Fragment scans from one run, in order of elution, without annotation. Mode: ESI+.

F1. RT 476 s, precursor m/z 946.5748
813.598 Th / 53
812.605 Th / 125
811.594 Th / 529
811.506 Th / 63
810.601 Th / 999
810.387 Th / 59
808.601 Th / 112
808.574 Th / 87
774.461 Th / 42
753.529 Th / 53
752.523 Th / 221
752.444 Th / 70
751.526 Th / 299
751.475 Th / 158
749.457 Th / 47
629.543 Th / 68
628.534 Th / 182
628.455 Th / 43
627.540 Th / 252
627.468 Th / 41
606.537 Th / 89
605.555 Th / 85
526.300 Th / 49
206.049 Th / 43
184.073 Th / 387
164.988 Th / 43
146.983 Th / 445
104.111 Th / 41

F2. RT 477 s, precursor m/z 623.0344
623.034 Th / 942
558.006 Th / 317
541.000 Th / 152
540.959 Th / 53
540.007 Th / 999
519.999 Th / 57
494.003 Th / 55
478.976 Th / 52
477.988 Th / 390
475.990 Th / 233
457.989 Th / 114
455.989 Th / 230
415.973 Th / 212
415.934 Th / 59
413.963 Th / 121
393.970 Th / 197
391.974 Th / 61
353.948 Th / 81
351.958 Th / 197
333.940 Th / 61
331.935 Th / 111
310.999 Th / 53
309.951 Th / 63
289.941 Th / 108
288.938 Th / 102
269.920 Th / 77
184.077 Th / 142
168.005 Th / 55

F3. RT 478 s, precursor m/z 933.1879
933.187 Th / 999
811.623 Th / 8
810.592 Th / 29
810.486 Th / 8
783.574 Th / 8
751.526 Th / 11
627.528 Th / 10
565.052 Th / 10
564.072 Th / 7
551.021 Th / 7
489.060 Th / 7
479.955 Th / 14
477.010 Th / 8
475.013 Th / 9
420.994 Th / 17
419.982 Th / 7
419.004 Th / 12
417.022 Th / 8
415.036 Th / 12
355.064 Th / 12
325.989 Th / 8
324.999 Th / 14
301.066 Th / 11
300.058 Th / 9
184.073 Th / 85
167.057 Th / 7
146.981 Th / 15
146.959 Th / 12

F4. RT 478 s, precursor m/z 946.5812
878.582 Th / 94
813.601 Th / 45
812.610 Th / 126
811.612 Th / 517
811.528 Th / 160
810.595 Th / 999
810.464 Th / 98
809.581 Th / 65
808.600 Th / 50
808.542 Th / 44
752.536 Th / 72
751.521 Th / 147
627.542 Th / 73
184.075 Th / 304
146.968 Th / 40

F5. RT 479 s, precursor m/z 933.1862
933.182 Th / 999
889.075 Th / 13
810.595 Th / 59
810.515 Th / 16
796.589 Th / 16
796.556 Th / 12
752.547 Th / 13
723.483 Th / 15
627.545 Th / 15
565.071 Th / 15
564.078 Th / 17
479.957 Th / 15
476.983 Th / 11
474.981 Th / 14
420.007 Th / 11
418.976 Th / 16
360.017 Th / 12
356.070 Th / 20
355.065 Th / 12
336.925 Th / 16
326.015 Th / 14
303.017 Th / 14
300.048 Th / 15
299.063 Th / 23
240.102 Th / 20
223.054 Th / 22
185.077 Th / 18
184.073 Th / 118

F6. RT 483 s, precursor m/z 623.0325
623.032 Th / 999
559.014 Th / 72
558.011 Th / 413
541.014 Th / 137
540.964 Th / 69
540.005 Th / 895
478.990 Th / 144
477.988 Th / 754
477.916 Th / 60
475.987 Th / 372
455.981 Th / 258
415.971 Th / 198
415.905 Th / 62
413.976 Th / 256
395.971 Th / 76
393.971 Th / 348
353.961 Th / 104
352.927 Th / 72
351.967 Th / 160
333.962 Th / 85
331.949 Th / 135
311.944 Th / 75
309.961 Th / 126
289.938 Th / 120
287.945 Th / 79
269.936 Th / 122
267.944 Th / 72
184.072 Th / 273

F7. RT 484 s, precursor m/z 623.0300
623.030 Th / 999
558.014 Th / 305
557.932 Th / 94
541.025 Th / 151
540.000 Th / 866
539.900 Th / 88
494.003 Th / 60
479.003 Th / 83
477.981 Th / 347
477.925 Th / 91
475.999 Th / 314
457.975 Th / 109
455.986 Th / 270
416.950 Th / 62
415.977 Th / 181
413.974 Th / 173
413.929 Th / 65
394.965 Th / 57
393.974 Th / 260
353.959 Th / 102
351.952 Th / 119
331.952 Th / 176
329.955 Th / 83
291.940 Th / 61
289.939 Th / 129
248.981 Th / 87
247.929 Th / 57
184.076 Th / 119

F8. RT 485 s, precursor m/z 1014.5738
1012.185 Th / 61
812.619 Th / 168
812.557 Th / 85
811.599 Th / 517
810.602 Th / 999
810.468 Th / 56
810.408 Th / 73
810.282 Th / 64
808.578 Th / 72
752.518 Th / 341
751.538 Th / 318
751.470 Th / 86
663.055 Th / 53
628.511 Th / 95
627.537 Th / 211
336.915 Th / 55
184.076 Th / 531
146.981 Th / 367

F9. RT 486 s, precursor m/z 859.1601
859.167 Th / 640
812.574 Th / 42
810.592 Th / 58
752.542 Th / 45
751.519 Th / 83
676.512 Th / 68
613.387 Th / 50
585.351 Th / 45
527.303 Th / 47
527.245 Th / 50
373.102 Th / 53
267.068 Th / 44
225.049 Th / 42
185.075 Th / 73
184.073 Th / 999
146.981 Th / 72
125.005 Th / 57
124.936 Th / 42

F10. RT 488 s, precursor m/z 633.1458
633.148 Th / 999
361.047 Th / 7
358.073 Th / 6
357.062 Th / 15
356.065 Th / 11
355.064 Th / 8
305.013 Th / 5
300.066 Th / 5
299.053 Th / 6
285.009 Th / 6
226.951 Th / 7
225.053 Th / 8
223.064 Th / 6
184.077 Th / 17

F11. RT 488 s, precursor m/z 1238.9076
1235.254 Th / 58
1234.215 Th / 52
879.537 Th / 79
878.592 Th / 79
878.544 Th / 100
822.651 Th / 46
813.606 Th / 43
812.585 Th / 178
811.602 Th / 511
811.489 Th / 89
810.599 Th / 999
810.470 Th / 71
810.437 Th / 81
809.655 Th / 51
809.590 Th / 89
808.608 Th / 86
789.613 Th / 40
788.616 Th / 58
783.536 Th / 44
782.563 Th / 83
753.568 Th / 45
751.524 Th / 131
184.074 Th / 319

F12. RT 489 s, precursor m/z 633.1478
633.148 Th / 999
431.089 Th / 6
359.066 Th / 5
358.055 Th / 7
357.068 Th / 13
356.067 Th / 15
355.069 Th / 9
301.054 Th / 11
299.066 Th / 8
287.002 Th / 9
285.005 Th / 9
227.041 Th / 6
226.029 Th / 7
225.054 Th / 12
224.064 Th / 6
184.073 Th / 16
167.054 Th / 8

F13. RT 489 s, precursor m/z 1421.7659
812.603 Th / 126
811.599 Th / 505
810.597 Th / 999
809.583 Th / 44
808.582 Th / 75
751.521 Th / 76

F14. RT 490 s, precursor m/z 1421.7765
812.607 Th / 140
811.602 Th / 411
810.598 Th / 999
810.470 Th / 66
808.581 Th / 70
751.523 Th / 98

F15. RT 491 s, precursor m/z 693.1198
693.117 Th / 999
507.310 Th / 21
282.280 Th / 67
216.942 Th / 29
184.071 Th / 144

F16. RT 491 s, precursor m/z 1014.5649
1012.183 Th / 81
1011.188 Th / 99
1011.145 Th / 82
879.619 Th / 49
878.566 Th / 132
813.630 Th / 40
812.629 Th / 76
812.576 Th / 110
811.601 Th / 400
810.599 Th / 999
810.471 Th / 130
810.428 Th / 82
809.598 Th / 101
808.596 Th / 61
754.325 Th / 40
752.530 Th / 94
751.533 Th / 196
749.442 Th / 68
641.385 Th / 45
628.520 Th / 52
627.545 Th / 172
627.505 Th / 114
285.037 Th / 49
239.109 Th / 47
184.074 Th / 365
164.989 Th / 67
146.982 Th / 224

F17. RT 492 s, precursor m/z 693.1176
693.122 Th / 999
357.106 Th / 45
282.285 Th / 114
185.080 Th / 49
184.072 Th / 511
184.036 Th / 55
172.085 Th / 44
125.002 Th / 48

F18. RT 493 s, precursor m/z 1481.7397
812.604 Th / 173
812.551 Th / 49
811.600 Th / 556
810.599 Th / 999
810.437 Th / 42
809.602 Th / 49
808.591 Th / 106
751.524 Th / 66

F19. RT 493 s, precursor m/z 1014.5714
1011.183 Th / 52
878.581 Th / 79
813.621 Th / 56
812.578 Th / 124
811.602 Th / 571
811.482 Th / 110
810.598 Th / 999
810.464 Th / 94
810.421 Th / 108
809.684 Th / 49
809.574 Th / 86
808.571 Th / 132
788.624 Th / 61
752.547 Th / 55
752.483 Th / 100
752.396 Th / 45
751.541 Th / 276
751.460 Th / 58
749.566 Th / 47
628.552 Th / 100
627.537 Th / 154
627.507 Th / 126
627.423 Th / 52
626.522 Th / 47
605.551 Th / 114
395.283 Th / 46
184.072 Th / 503
146.984 Th / 118

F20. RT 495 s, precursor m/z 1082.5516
946.571 Th / 41
812.584 Th / 99
811.611 Th / 489
811.529 Th / 101
810.704 Th / 52
810.597 Th / 999
810.425 Th / 101
809.554 Th / 55
808.595 Th / 124
808.530 Th / 40
753.585 Th / 46
752.523 Th / 127
751.520 Th / 124
751.479 Th / 90
628.519 Th / 56
627.524 Th / 201
627.444 Th / 47
625.450 Th / 50
599.502 Th / 55
467.259 Th / 64
410.191 Th / 40
185.077 Th / 80
184.075 Th / 359
146.979 Th / 159
133.093 Th / 59

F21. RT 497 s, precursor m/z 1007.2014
1007.209 Th / 999
877.608 Th / 46
869.550 Th / 42
812.591 Th / 74
811.610 Th / 164
810.604 Th / 354
808.575 Th / 49
782.510 Th / 49
752.540 Th / 114
751.532 Th / 178
628.539 Th / 86
627.530 Th / 88
490.049 Th / 51
240.108 Th / 41
184.074 Th / 182
168.057 Th / 46
167.055 Th / 67
146.979 Th / 227
146.952 Th / 41

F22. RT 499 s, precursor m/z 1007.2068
1007.205 Th / 999
868.573 Th / 79
812.599 Th / 57
812.552 Th / 53
811.585 Th / 174
811.425 Th / 68
810.596 Th / 507
810.451 Th / 79
809.494 Th / 60
808.589 Th / 118
808.549 Th / 82
782.570 Th / 61
752.517 Th / 65
751.534 Th / 145
751.476 Th / 136
749.510 Th / 58
628.512 Th / 63
627.557 Th / 77
627.523 Th / 69
627.377 Th / 59
625.524 Th / 69
492.043 Th / 50
418.959 Th / 54
359.010 Th / 62
336.059 Th / 51
299.059 Th / 56
184.076 Th / 297
146.982 Th / 280

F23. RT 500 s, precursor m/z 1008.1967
1008.201 Th / 999
852.579 Th / 33
811.606 Th / 171
810.596 Th / 339
810.496 Th / 42
809.596 Th / 38
809.538 Th / 36
808.571 Th / 86
808.516 Th / 27
752.520 Th / 41
751.522 Th / 138
749.508 Th / 34
699.962 Th / 27
627.533 Th / 103
606.533 Th / 30
577.520 Th / 27
526.327 Th / 27
491.041 Th / 27
428.864 Th / 28
355.073 Th / 33
329.112 Th / 27
301.041 Th / 48
299.068 Th / 29
265.262 Th / 30
239.088 Th / 27
207.008 Th / 38
184.074 Th / 171
146.979 Th / 73

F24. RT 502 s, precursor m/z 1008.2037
1008.206 Th / 999
878.576 Th / 17
812.611 Th / 16
811.602 Th / 83
810.586 Th / 126
810.498 Th / 18
810.425 Th / 14
809.574 Th / 12
808.576 Th / 36
774.098 Th / 11
753.460 Th / 17
752.515 Th / 28
751.520 Th / 76
749.500 Th / 14
628.548 Th / 14
628.481 Th / 12
627.535 Th / 30
605.534 Th / 25
490.999 Th / 12
475.977 Th / 12
474.971 Th / 14
358.072 Th / 11
357.078 Th / 14
355.060 Th / 12
301.027 Th / 11
184.072 Th / 68
184.044 Th / 16
146.983 Th / 73

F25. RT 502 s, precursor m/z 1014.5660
1012.203 Th / 222
1012.109 Th / 63
1011.208 Th / 395
1010.209 Th / 355
1009.215 Th / 48
878.579 Th / 49
812.605 Th / 85
812.561 Th / 77
811.603 Th / 519
811.431 Th / 60
810.602 Th / 999
810.453 Th / 73
810.354 Th / 53
809.600 Th / 54
808.578 Th / 104
752.540 Th / 156
751.513 Th / 293
751.451 Th / 77
751.420 Th / 56
628.533 Th / 63
627.533 Th / 142
606.560 Th / 46
606.502 Th / 48
605.548 Th / 61
467.247 Th / 46
184.068 Th / 198
146.982 Th / 232

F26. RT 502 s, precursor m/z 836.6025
811.611 Th / 96
810.582 Th / 48
782.556 Th / 51
781.486 Th / 48
779.557 Th / 98
777.535 Th / 194
776.578 Th / 94
776.489 Th / 66
775.521 Th / 71
654.575 Th / 121
654.541 Th / 143
653.543 Th / 332
652.545 Th / 56
652.427 Th / 47
651.517 Th / 113
651.463 Th / 57
632.557 Th / 70
631.568 Th / 202
630.620 Th / 53
627.482 Th / 46
569.429 Th / 48
388.175 Th / 45
376.119 Th / 51
226.950 Th / 70
185.078 Th / 118
184.073 Th / 999
146.984 Th / 835
146.912 Th / 47

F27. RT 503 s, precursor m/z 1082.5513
878.592 Th / 92
812.606 Th / 213
811.599 Th / 666
811.499 Th / 52
811.441 Th / 67
810.597 Th / 999
810.459 Th / 77
809.580 Th / 65
809.499 Th / 42
808.583 Th / 200
782.523 Th / 67
753.528 Th / 60
752.485 Th / 53
751.545 Th / 152
750.525 Th / 41
628.506 Th / 108
627.553 Th / 124
627.518 Th / 74
605.551 Th / 70
184.074 Th / 306
146.982 Th / 170
146.955 Th / 48

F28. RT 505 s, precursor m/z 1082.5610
879.597 Th / 44
878.574 Th / 129
813.615 Th / 43
812.593 Th / 157
811.596 Th / 536
811.407 Th / 43
810.598 Th / 999
810.422 Th / 69
810.380 Th / 65
810.275 Th / 51
809.583 Th / 50
808.594 Th / 253
808.537 Th / 56
782.560 Th / 66
782.523 Th / 44
779.841 Th / 47
752.539 Th / 68
751.522 Th / 206
629.558 Th / 41
628.523 Th / 93
628.319 Th / 45
627.548 Th / 172
627.516 Th / 115
627.446 Th / 51
605.508 Th / 54
184.070 Th / 371
146.982 Th / 173

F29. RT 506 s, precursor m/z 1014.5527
1012.210 Th / 223
1011.209 Th / 280
1010.212 Th / 251
878.602 Th / 69
812.605 Th / 215
811.606 Th / 532
810.597 Th / 999
810.408 Th / 45
809.608 Th / 52
808.578 Th / 113
782.567 Th / 56
753.521 Th / 65
752.528 Th / 113
751.530 Th / 281
749.523 Th / 63
628.530 Th / 139
627.533 Th / 185
606.553 Th / 42
605.566 Th / 101
299.055 Th / 47
184.072 Th / 135
146.983 Th / 355
146.955 Th / 47

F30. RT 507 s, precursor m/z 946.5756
813.617 Th / 40
812.594 Th / 97
811.603 Th / 549
811.508 Th / 104
810.598 Th / 999
809.604 Th / 76
808.591 Th / 146
808.539 Th / 40
753.538 Th / 72
752.529 Th / 190
751.530 Th / 516
749.524 Th / 68
628.536 Th / 167
627.532 Th / 346
626.581 Th / 44
625.497 Th / 49
606.559 Th / 62
605.553 Th / 192
605.507 Th / 77
526.323 Th / 40
359.028 Th / 46
184.073 Th / 159
164.991 Th / 51
146.982 Th / 646

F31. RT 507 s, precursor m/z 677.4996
677.495 Th / 999
675.504 Th / 22
551.342 Th / 24
352.257 Th / 22
336.923 Th / 42
228.158 Th / 27
200.951 Th / 111
185.082 Th / 22
184.074 Th / 165
158.969 Th / 23
155.062 Th / 30

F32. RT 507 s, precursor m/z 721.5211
721.514 Th / 999
719.502 Th / 40
507.193 Th / 28
402.858 Th / 26
378.896 Th / 33
331.179 Th / 33
282.275 Th / 54
244.905 Th / 28
220.119 Th / 27
200.958 Th / 45
184.076 Th / 266

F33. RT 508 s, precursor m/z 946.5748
878.580 Th / 46
812.611 Th / 149
811.599 Th / 600
811.475 Th / 85
810.596 Th / 999
810.326 Th / 42
809.650 Th / 47
809.586 Th / 99
808.582 Th / 182
752.521 Th / 220
751.525 Th / 443
750.524 Th / 51
629.526 Th / 67
628.543 Th / 86
627.529 Th / 401
626.589 Th / 45
626.532 Th / 49
625.512 Th / 112
606.544 Th / 109
605.553 Th / 137
603.525 Th / 43
467.227 Th / 56
267.262 Th / 43
200.952 Th / 42
184.072 Th / 163
167.054 Th / 43
164.984 Th / 49
146.982 Th / 762

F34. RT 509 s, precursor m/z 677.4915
677.494 Th / 999
675.514 Th / 25
673.441 Th / 17
338.886 Th / 20
309.315 Th / 23
200.952 Th / 83
199.091 Th / 41
185.085 Th / 21
184.075 Th / 107
113.058 Th / 21

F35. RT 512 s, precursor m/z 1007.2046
1007.205 Th / 999
878.609 Th / 10
868.572 Th / 9
812.597 Th / 22
811.603 Th / 52
810.603 Th / 123
810.442 Th / 11
808.598 Th / 14
782.570 Th / 13
753.520 Th / 11
752.534 Th / 19
751.520 Th / 46
655.131 Th / 13
628.504 Th / 12
627.533 Th / 43
419.012 Th / 10
357.052 Th / 9
356.070 Th / 11
355.072 Th / 21
301.055 Th / 10
300.056 Th / 13
299.070 Th / 19
299.044 Th / 11
240.074 Th / 11
239.090 Th / 15
184.064 Th / 23
167.049 Th / 9
146.982 Th / 43

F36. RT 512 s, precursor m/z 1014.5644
1012.628 Th / 55
1012.203 Th / 313
1012.059 Th / 60
1011.632 Th / 47
1011.210 Th / 302
1011.117 Th / 76
1010.203 Th / 185
812.604 Th / 89
811.607 Th / 381
810.599 Th / 999
810.481 Th / 113
809.638 Th / 65
809.534 Th / 44
808.574 Th / 99
753.521 Th / 47
752.511 Th / 109
752.439 Th / 47
751.528 Th / 305
628.531 Th / 89
627.532 Th / 152
625.509 Th / 42
605.541 Th / 69
526.315 Th / 44
184.073 Th / 91
146.979 Th / 221

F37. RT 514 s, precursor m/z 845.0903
843.130 Th / 63
842.497 Th / 63
812.607 Th / 235
811.603 Th / 539
811.408 Th / 55
810.609 Th / 999
810.393 Th / 53
809.575 Th / 54
808.558 Th / 125
788.621 Th / 75
783.437 Th / 57
782.567 Th / 88
780.534 Th / 162
752.518 Th / 184
751.525 Th / 374
751.476 Th / 96
751.409 Th / 72
749.435 Th / 75
713.498 Th / 63
710.173 Th / 71
710.114 Th / 66
709.160 Th / 191
708.173 Th / 147
707.167 Th / 165
628.520 Th / 65
627.519 Th / 80
184.076 Th / 905
146.985 Th / 253

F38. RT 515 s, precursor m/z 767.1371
767.140 Th / 999
765.549 Th / 34
461.266 Th / 10
421.005 Th / 11
339.280 Th / 12
225.060 Th / 12
186.076 Th / 12
185.077 Th / 66
184.074 Th / 249
184.027 Th / 11
168.060 Th / 10
164.991 Th / 11
146.982 Th / 23

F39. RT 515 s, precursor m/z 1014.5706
1012.205 Th / 204
1012.083 Th / 61
1011.181 Th / 221
1011.098 Th / 44
1010.200 Th / 237
878.600 Th / 46
813.605 Th / 50
812.612 Th / 126
811.613 Th / 586
810.604 Th / 999
810.468 Th / 107
810.425 Th / 89
809.619 Th / 56
809.534 Th / 43
808.580 Th / 110
753.549 Th / 70
752.530 Th / 108
751.525 Th / 239
751.388 Th / 43
628.525 Th / 109
627.526 Th / 217
606.551 Th / 50
605.562 Th / 42
184.074 Th / 72
146.981 Th / 253

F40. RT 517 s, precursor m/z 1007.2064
1007.206 Th / 999
941.616 Th / 9
940.620 Th / 27
940.519 Th / 21
939.591 Th / 51
812.608 Th / 15
811.605 Th / 54
810.601 Th / 79
808.588 Th / 9
753.527 Th / 9
752.527 Th / 10
752.469 Th / 11
751.530 Th / 21
751.500 Th / 16
751.422 Th / 10
751.398 Th / 9
627.527 Th / 12
605.547 Th / 10
373.105 Th / 10
359.032 Th / 9
355.061 Th / 15
300.066 Th / 12
299.065 Th / 14
240.089 Th / 8
239.093 Th / 19
226.953 Th / 12
184.074 Th / 30
146.982 Th / 47

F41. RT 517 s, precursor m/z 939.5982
939.602 Th / 999
937.572 Th / 23
937.536 Th / 18
937.193 Th / 18
812.606 Th / 31
811.589 Th / 69
811.505 Th / 19
810.603 Th / 166
809.571 Th / 19
808.592 Th / 65
808.540 Th / 21
753.510 Th / 19
752.540 Th / 45
751.530 Th / 104
749.516 Th / 22
684.386 Th / 19
661.414 Th / 29
629.540 Th / 27
628.533 Th / 40
627.530 Th / 66
626.439 Th / 19
625.520 Th / 21
605.554 Th / 39
605.477 Th / 20
366.164 Th / 18
219.173 Th / 30
184.072 Th / 58
146.983 Th / 116

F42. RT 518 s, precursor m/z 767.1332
767.139 Th / 999
765.557 Th / 23
711.499 Th / 11
710.491 Th / 11
643.411 Th / 10
605.550 Th / 15
585.515 Th / 10
565.078 Th / 11
479.934 Th / 10
476.992 Th / 12
462.891 Th / 10
461.243 Th / 12
459.241 Th / 10
418.976 Th / 14
409.183 Th / 9
355.075 Th / 11
328.251 Th / 11
303.015 Th / 11
294.948 Th / 14
226.941 Th / 15
223.060 Th / 12
200.946 Th / 15
186.078 Th / 16
185.083 Th / 33
184.073 Th / 215
164.007 Th / 14
158.960 Th / 11
146.982 Th / 22

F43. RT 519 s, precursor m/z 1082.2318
1082.234 Th / 327
878.620 Th / 54
878.557 Th / 60
812.602 Th / 101
811.612 Th / 395
810.599 Th / 999
809.597 Th / 42
808.588 Th / 40
752.529 Th / 88
751.525 Th / 213
751.416 Th / 41
628.539 Th / 82
627.534 Th / 84
184.073 Th / 101
146.980 Th / 188

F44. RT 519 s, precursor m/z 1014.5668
1012.199 Th / 229
1011.194 Th / 228
1010.205 Th / 220
1010.124 Th / 51
879.592 Th / 44
878.593 Th / 41
812.615 Th / 118
811.604 Th / 439
810.601 Th / 999
809.606 Th / 44
809.566 Th / 47
808.587 Th / 133
808.536 Th / 58
753.538 Th / 42
752.530 Th / 204
751.530 Th / 353
750.512 Th / 49
749.508 Th / 44
628.519 Th / 50
627.529 Th / 129
625.518 Th / 54
606.545 Th / 42
605.554 Th / 76
184.074 Th / 115
146.980 Th / 191

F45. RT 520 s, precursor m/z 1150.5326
880.607 Th / 46
879.581 Th / 101
878.607 Th / 208
878.561 Th / 103
813.626 Th / 63
812.609 Th / 138
811.591 Th / 561
811.500 Th / 122
810.601 Th / 999
810.475 Th / 119
810.332 Th / 51
809.572 Th / 99
808.574 Th / 132
788.596 Th / 52
782.560 Th / 51
753.550 Th / 47
752.516 Th / 81
751.532 Th / 172
751.421 Th / 44
627.542 Th / 79
627.430 Th / 41
577.490 Th / 42
498.287 Th / 43
184.075 Th / 168
146.978 Th / 88

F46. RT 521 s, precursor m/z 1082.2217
1082.227 Th / 999
947.557 Th / 30
946.600 Th / 28
880.596 Th / 31
879.598 Th / 85
878.589 Th / 128
812.601 Th / 55
811.597 Th / 371
810.590 Th / 685
809.575 Th / 41
808.585 Th / 92
751.509 Th / 48
372.099 Th / 30
371.100 Th / 39
355.071 Th / 50
184.080 Th / 40
146.982 Th / 27

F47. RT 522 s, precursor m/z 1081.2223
1081.219 Th / 999
878.598 Th / 47
812.592 Th / 102
811.598 Th / 371
810.598 Th / 881
810.444 Th / 81
808.596 Th / 82
753.525 Th / 46
752.530 Th / 95
752.462 Th / 35
751.521 Th / 175
628.544 Th / 36
627.526 Th / 98
184.076 Th / 89
146.982 Th / 128

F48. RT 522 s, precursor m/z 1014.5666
1012.201 Th / 157
1011.208 Th / 240
1010.208 Th / 184
879.589 Th / 124
878.585 Th / 203
812.613 Th / 125
812.565 Th / 46
811.599 Th / 419
810.597 Th / 999
810.471 Th / 74
809.578 Th / 80
808.593 Th / 129
752.529 Th / 74
751.535 Th / 87

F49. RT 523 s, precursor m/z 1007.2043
1007.203 Th / 999
1004.648 Th / 23
939.598 Th / 22
812.621 Th / 44
812.573 Th / 44
811.605 Th / 201
811.486 Th / 48
810.589 Th / 378
808.590 Th / 89
782.573 Th / 24
753.493 Th / 27
752.503 Th / 49
751.520 Th / 77
751.488 Th / 82
628.531 Th / 47
628.475 Th / 48
627.528 Th / 90
606.559 Th / 40
606.519 Th / 24
605.555 Th / 53
475.004 Th / 31
355.064 Th / 44
239.101 Th / 38
226.953 Th / 28
225.046 Th / 36
184.072 Th / 64
167.057 Th / 55
146.982 Th / 152

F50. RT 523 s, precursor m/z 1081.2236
1081.226 Th / 999
878.528 Th / 51
812.624 Th / 127
812.555 Th / 64
811.595 Th / 580
810.599 Th / 985
810.465 Th / 96
809.570 Th / 93
808.571 Th / 159
782.557 Th / 54
752.536 Th / 131
751.524 Th / 307
627.523 Th / 85
355.068 Th / 78
239.084 Th / 45
184.075 Th / 82
146.981 Th / 114

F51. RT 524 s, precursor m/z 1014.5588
1012.196 Th / 105
1011.188 Th / 99
1010.217 Th / 66
878.592 Th / 82
812.601 Th / 75
811.589 Th / 495
810.597 Th / 999
809.589 Th / 62
808.576 Th / 105
753.521 Th / 45
752.532 Th / 112
752.432 Th / 57
751.529 Th / 304
749.494 Th / 58
749.449 Th / 42
628.536 Th / 74
627.510 Th / 107
605.542 Th / 68
184.076 Th / 87
164.994 Th / 44
146.982 Th / 201

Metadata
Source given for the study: animalia
Instrument: maXis
Preparation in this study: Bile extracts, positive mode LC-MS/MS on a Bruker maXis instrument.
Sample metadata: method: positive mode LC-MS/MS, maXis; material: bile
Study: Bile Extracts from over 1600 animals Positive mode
